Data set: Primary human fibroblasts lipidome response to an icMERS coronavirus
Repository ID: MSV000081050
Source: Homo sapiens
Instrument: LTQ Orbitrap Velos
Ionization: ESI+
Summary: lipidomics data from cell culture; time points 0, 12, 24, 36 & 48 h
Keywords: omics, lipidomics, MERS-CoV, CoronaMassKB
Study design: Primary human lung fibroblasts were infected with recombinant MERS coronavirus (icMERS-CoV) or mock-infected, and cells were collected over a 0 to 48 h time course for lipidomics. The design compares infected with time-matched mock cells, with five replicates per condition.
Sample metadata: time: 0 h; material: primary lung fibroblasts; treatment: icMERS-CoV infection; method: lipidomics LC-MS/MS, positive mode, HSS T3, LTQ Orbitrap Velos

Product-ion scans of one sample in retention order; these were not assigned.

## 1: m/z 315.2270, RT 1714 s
[
306.3068|14;
298.2547|49;
297.2676|97;
285.3146|23;
273.0669|20;
270.1715|21;
259.2425|100;
257.0104|22;
255.1396|13;
241.0845|36;
237.1139|14;
229.1732|24;
227.0384|16;
217.1976|12;
213.1619|16;
193.1715|49;
189.1247|17;
187.1318|15;
133.1181|17;
129.0169|13;
120.9794|16;
117.0115|68
]

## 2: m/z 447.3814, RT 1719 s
[
438.9733|18;
431.2822|62;
430.4061|18;
429.4327|100;
415.3079|9;
411.4125|10;
405.4786|6;
403.4803|13;
402.4333|22;
389.3710|12;
387.1968|14;
385.4634|9;
374.3638|6;
346.2851|5;
329.3808|5;
327.3524|6;
321.2737|5;
307.2371|32;
289.2083|42;
226.2871|7;
141.1687|49;
85.1128|15
]

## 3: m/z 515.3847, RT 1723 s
[
506.3890|20;
503.5225|13;
498.3057|73;
497.4579|100;
483.4424|33;
473.4761|60;
471.3652|29;
469.3701|24;
459.2789|25;
457.3865|16;
455.3808|31;
441.8483|18;
427.4370|25;
426.3862|12;
417.2796|14;
399.3266|14;
397.3397|26;
393.4482|15;
389.2803|37;
347.2757|16;
187.1445|20;
133.1485|15
]

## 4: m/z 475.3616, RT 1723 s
[
475.3635|8;
458.3354|4;
419.2249|49;
418.2221|15;
417.3767|1;
417.2226|1;
365.1735|1;
363.1632|12;
362.1598|6;
361.1578|1;
332.1935|6;
331.1909|3;
222.9761|1;
196.1415|69;
195.1380|100;
167.1432|2;
152.1499|1;
151.1487|3;
149.1328|2;
139.0746|2;
109.1008|3;
102.1273|2
]

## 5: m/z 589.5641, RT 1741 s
[
573.5046|5;
572.4991|3;
571.5266|14;
557.4464|2;
546.4279|4;
545.4254|5;
543.6078|2;
533.4830|2;
529.6866|2;
517.5999|1;
505.6688|2;
502.5726|19;
491.5125|3;
477.5078|2;
469.2812|1;
458.4391|1;
450.8577|3;
307.2290|2;
306.2533|100;
290.2217|2;
289.0658|1;
165.0275|2
]

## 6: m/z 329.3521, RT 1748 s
[
312.2950|8;
311.2910|54;
301.3320|100;
294.2585|4;
288.0614|5;
283.3012|5;
273.1559|25;
269.2245|4;
268.2787|8;
266.1843|4;
255.1664|5;
254.1747|5;
253.0167|50;
250.9497|20;
233.2374|4;
217.0861|9;
212.2468|4;
208.8578|4;
189.1284|5;
177.0337|5;
175.0616|12;
149.0767|5
]

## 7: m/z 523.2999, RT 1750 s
[
505.4382|4;
463.4169|1;
445.3092|2;
419.3475|1;
401.2635|100;
399.9384|3;
325.2293|50;
323.2952|3;
311.2965|2;
309.2219|10;
297.1789|4;
247.2930|3;
221.0985|15;
207.1978|1;
193.0525|12;
167.0273|1;
116.9913|17;
115.0475|2
]

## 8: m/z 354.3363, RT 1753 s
[
337.3647|5;
336.3905|100;
326.4005|69;
324.3455|3;
318.3213|2;
298.2944|2;
297.3620|1;
296.2960|3;
295.3481|24;
284.3227|4;
267.2389|3;
252.1637|2;
226.2561|2;
175.0903|4;
151.0899|1;
129.1104|1;
125.0628|1;
111.0251|1;
102.9995|7;
100.0389|11;
98.1356|2;
97.0741|2
]

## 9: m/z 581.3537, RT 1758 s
[
564.6432|13;
563.4297|100;
552.5814|7;
549.5927|8;
545.5611|13;
535.6465|8;
531.4683|23;
525.3725|7;
524.4783|7;
523.3826|18;
522.2806|7;
521.3676|28;
518.5953|9;
496.2488|25;
449.3071|9;
362.8829|11;
336.8345|8;
297.9504|9;
296.3696|7;
281.1200|8;
232.9689|8;
227.2343|22
]

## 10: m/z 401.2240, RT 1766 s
[
401.2240|100;
346.1647|12;
345.1616|28;
313.3012|1;
312.2981|6;
311.2946|2;
289.0989|2;
283.2630|2
]

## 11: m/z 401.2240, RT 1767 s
[
385.2303|10;
384.4131|27;
367.3582|4;
361.3016|2;
357.1470|14;
347.4171|3;
346.1324|58;
345.1454|100;
342.2848|3;
339.1942|2;
313.2852|5;
312.3026|62;
311.3553|32;
291.0767|2;
283.3043|14;
262.1734|2;
253.1898|2;
218.1543|2;
193.1116|4;
191.0590|2;
139.1701|2;
96.9727|2
]

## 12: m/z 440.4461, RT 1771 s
[
260.9586|86;
173.9295|75;
150.0027|83;
122.1021|92;
102.0537|100
]

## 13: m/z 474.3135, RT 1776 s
[
457.3791|67;
456.3890|6;
419.0898|1;
418.3447|100;
362.2605|14;
331.2403|2;
325.4054|1
]

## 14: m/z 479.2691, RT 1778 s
[
462.3451|28;
461.3777|100;
460.4193|23;
443.4564|10;
435.3342|9;
434.5163|11;
433.3524|8;
423.3745|15;
421.2574|16;
419.4178|25;
417.3319|9;
406.4577|8;
405.4594|18;
395.3763|14;
387.3443|9;
359.3703|12;
349.2946|9;
347.3333|9;
267.2355|7;
265.2428|9;
207.1728|7;
191.1162|7
]

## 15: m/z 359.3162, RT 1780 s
[
341.4144|100;
331.3791|4;
324.3999|8;
317.2338|13;
314.1086|3;
313.1441|5;
299.3183|7;
289.3424|5;
285.1455|4;
274.0530|4;
261.2694|7;
259.2271|3;
257.7286|4;
247.0960|5;
237.2636|6;
233.0783|5;
205.2476|6;
202.0628|5;
192.1554|7;
191.1072|35;
134.9963|4;
109.0406|4
]

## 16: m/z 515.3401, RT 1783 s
[
459.2661|100;
453.1259|3;
443.3338|3;
441.2560|32;
413.3459|4;
403.2022|23;
385.1929|5;
347.1396|5
]

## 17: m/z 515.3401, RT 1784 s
[
504.2408|4;
498.5618|2;
497.4222|40;
486.5074|2;
483.2711|3;
479.6754|5;
472.1763|2;
471.5185|3;
460.0089|3;
459.3685|100;
457.4786|5;
456.4409|2;
455.3285|6;
441.3316|26;
437.3884|3;
427.4993|2;
417.4647|4;
413.3092|3;
385.3000|4;
371.3037|4;
223.1310|3;
197.0844|2
]

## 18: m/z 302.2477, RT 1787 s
[
292.1225|13;
285.1366|63;
284.2397|100;
279.0244|8;
274.2374|24;
272.2292|36;
267.3019|7;
260.0906|11;
259.1065|4;
249.1740|4;
244.2271|25;
218.0992|25;
216.9244|7;
197.2547|9;
194.9474|6;
182.1365|15;
175.1705|10;
147.1174|8;
125.0245|19;
119.1000|6;
85.9440|8
]

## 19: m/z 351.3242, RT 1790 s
[
333.3643|100;
315.3000|30;
307.2628|5;
295.3124|6;
293.3206|20;
265.3198|6;
249.2849|11;
235.2736|10;
227.2685|7;
207.2478|5;
203.2196|5;
193.1074|8;
189.2138|6;
179.2184|9;
165.1548|18;
151.1180|7;
149.0392|4;
139.0722|5;
137.1751|7;
123.0966|6;
109.1003|8;
83.1028|5
]

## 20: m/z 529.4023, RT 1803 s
[
512.4553|32;
511.5210|100;
494.5527|76;
487.4333|11;
486.0371|9;
484.7678|28;
473.2551|32;
471.1478|10;
470.2924|13;
469.2776|16;
457.4496|12;
453.4378|13;
450.9604|18;
447.2279|9;
427.3029|13;
407.4679|10;
391.7703|9;
356.3790|11;
323.3428|10;
245.1665|8;
229.1040|13;
226.2605|9
]

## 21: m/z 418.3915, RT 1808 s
[
401.3440|17;
400.4092|14;
362.2952|3;
358.2595|5;
345.2816|4;
335.3721|7;
334.3945|3;
333.3653|3;
297.3464|3;
210.1312|3;
191.1643|4;
177.1358|3;
167.0619|3;
163.0496|3;
153.1416|7;
135.0753|3;
130.9766|100;
123.0555|4;
113.0842|27;
111.0566|8;
97.0371|6;
95.0412|6
]

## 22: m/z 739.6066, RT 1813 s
[
722.6066|8;
721.7098|83;
709.3086|13;
707.7063|11;
704.2610|8;
703.4216|31;
681.5905|37;
680.6974|41;
679.5895|43;
665.6805|100;
639.4006|14;
630.8606|12;
621.8497|16;
615.6385|12;
593.6631|11;
581.7508|24;
542.7088|20;
515.3740|11;
455.3654|12;
407.0289|11;
399.3372|68;
273.1805|10
]

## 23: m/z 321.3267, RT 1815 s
[
305.0984|4;
304.3433|8;
303.3353|100;
285.1960|8;
277.3044|5;
261.1618|14;
251.3156|7;
239.7719|4;
237.2132|4;
209.0985|5;
196.0497|3;
193.1570|7;
191.1872|6;
179.1172|5;
177.1828|6;
169.1510|3;
151.1254|3;
137.1420|3;
123.1002|8;
113.0996|7;
95.1225|6;
81.0734|3
]

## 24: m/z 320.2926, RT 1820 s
[
311.0063|12;
303.2116|74;
302.3353|100;
285.2186|27;
274.2333|8;
264.3224|18;
262.0705|14;
260.2821|11;
259.1934|10;
246.2242|9;
235.2419|13;
221.2376|11;
220.1420|12;
211.2421|13;
206.2617|12;
196.0760|11;
181.2296|11;
166.1889|17;
151.1335|26;
136.1291|11;
123.0823|10;
108.9919|16
]

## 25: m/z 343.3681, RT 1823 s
[
311.2524|42;
298.3414|19;
293.3622|21;
287.3005|100;
286.3415|20;
283.1843|7;
251.3167|7;
241.2469|9;
240.2996|20;
187.1847|7;
167.2035|7;
138.0252|11;
137.0302|9;
112.1015|8;
111.0634|9;
110.0848|8;
109.1472|21;
98.0275|11;
96.1024|8;
95.1235|26;
82.1166|7;
81.0647|11
]

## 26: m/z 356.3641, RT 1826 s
[
338.3422|100;
333.8348|6;
332.6851|6;
326.3415|13;
296.3313|20;
295.2994|21;
286.0107|10;
282.3157|29;
268.3057|6;
245.8323|5;
114.0785|6;
107.9226|4
]

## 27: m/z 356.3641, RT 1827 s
[
340.2440|2;
339.3538|13;
338.3643|100;
327.2357|3;
325.8700|2;
310.3688|8;
309.3210|3;
301.2732|2;
300.2834|2;
298.1544|3;
295.3516|10;
292.3323|2;
284.2829|3;
278.2971|1;
269.0145|3;
268.2531|10;
254.3156|2;
238.2731|2;
234.2814|2;
218.2580|1;
205.1955|2;
97.0744|2
]

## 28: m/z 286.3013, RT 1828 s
[
269.2042|23;
268.2521|100;
266.2931|28;
245.1816|16;
230.2615|28;
229.1179|19;
220.2542|16;
216.2754|46;
214.1894|21;
202.2522|22;
201.1445|37;
187.0081|27;
171.1338|20;
154.0884|19;
153.0843|16;
135.1645|26;
121.0144|29;
112.9717|20;
104.1438|17;
103.1019|31;
89.0914|50;
84.9721|14
]

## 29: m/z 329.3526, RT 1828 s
[
268.2632|22;
255.1230|10;
226.8844|9;
209.0944|11;
176.9901|14;
174.9919|28;
150.0106|7;
98.9841|100
]

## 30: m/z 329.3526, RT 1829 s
[
311.2917|57;
301.3549|3;
293.1773|7;
284.3050|100;
273.2156|17;
271.2119|11;
268.2873|15;
255.2918|11;
254.0619|13;
253.0481|71;
251.0681|50;
247.2155|4;
239.1844|3;
217.1647|5;
203.1490|10;
197.1904|10;
183.1798|4;
181.0337|7;
177.0163|10;
174.9452|10;
131.1226|3;
99.0994|4
]
